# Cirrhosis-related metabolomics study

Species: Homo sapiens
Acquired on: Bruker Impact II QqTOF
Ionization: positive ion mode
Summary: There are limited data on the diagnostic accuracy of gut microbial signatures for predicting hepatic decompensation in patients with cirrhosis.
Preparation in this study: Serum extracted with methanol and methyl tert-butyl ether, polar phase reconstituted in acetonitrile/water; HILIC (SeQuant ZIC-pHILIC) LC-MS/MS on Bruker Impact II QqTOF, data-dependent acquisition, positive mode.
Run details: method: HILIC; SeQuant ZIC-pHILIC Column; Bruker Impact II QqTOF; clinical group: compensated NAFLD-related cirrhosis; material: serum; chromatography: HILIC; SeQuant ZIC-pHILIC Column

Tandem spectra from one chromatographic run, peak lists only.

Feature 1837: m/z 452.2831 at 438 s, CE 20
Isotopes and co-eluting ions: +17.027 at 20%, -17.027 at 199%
98.9846;18,155.0088;59,173.0202;16,245.2272;14,263.2371;39,337.2740;100,338.2767;20,339.2886;40,417.2426;49,419.2569;41

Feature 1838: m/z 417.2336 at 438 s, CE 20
155.0085;100

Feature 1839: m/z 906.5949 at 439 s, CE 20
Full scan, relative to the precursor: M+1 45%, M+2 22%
496.3406;100,497.3450;35,498.3453;9

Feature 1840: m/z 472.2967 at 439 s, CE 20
71.0847;7,98.9846;9,109.1015;5,155.0096;58,173.0209;7,239.2364;17,313.2739;100,314.2783;23,393.2416;92,394.2454;22

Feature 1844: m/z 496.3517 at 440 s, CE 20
104.1072;78,105.1110;5,184.0720;100,185.0760;7,478.3304;6

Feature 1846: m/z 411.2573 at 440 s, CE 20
155.0096;90,313.2762;100,393.2419;71

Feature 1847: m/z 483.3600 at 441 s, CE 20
86.0963;7,104.1075;100,105.1114;6,125.0007;6,184.0729;15,481.3522;8,483.3654;42

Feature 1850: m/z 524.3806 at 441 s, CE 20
86.0965;4,104.1072;87,105.1112;7,184.0721;100,185.0764;6,506.3615;8,522.3565;36

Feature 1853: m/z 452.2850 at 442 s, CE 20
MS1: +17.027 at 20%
98.9838;16,155.0091;68,173.0199;21,263.2366;45,337.2744;100,338.2770;25,339.2899;45,417.2412;52,418.2455;13,419.2571;47

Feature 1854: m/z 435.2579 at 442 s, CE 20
155.0078;84,263.2370;62,337.2729;100,339.2892;91,417.2413;61

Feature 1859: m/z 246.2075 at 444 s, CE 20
118.0634;26,144.0802;14,146.0591;82,188.0695;100,246.2072;47

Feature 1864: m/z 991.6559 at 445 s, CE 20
496.3402;100,497.3433;30
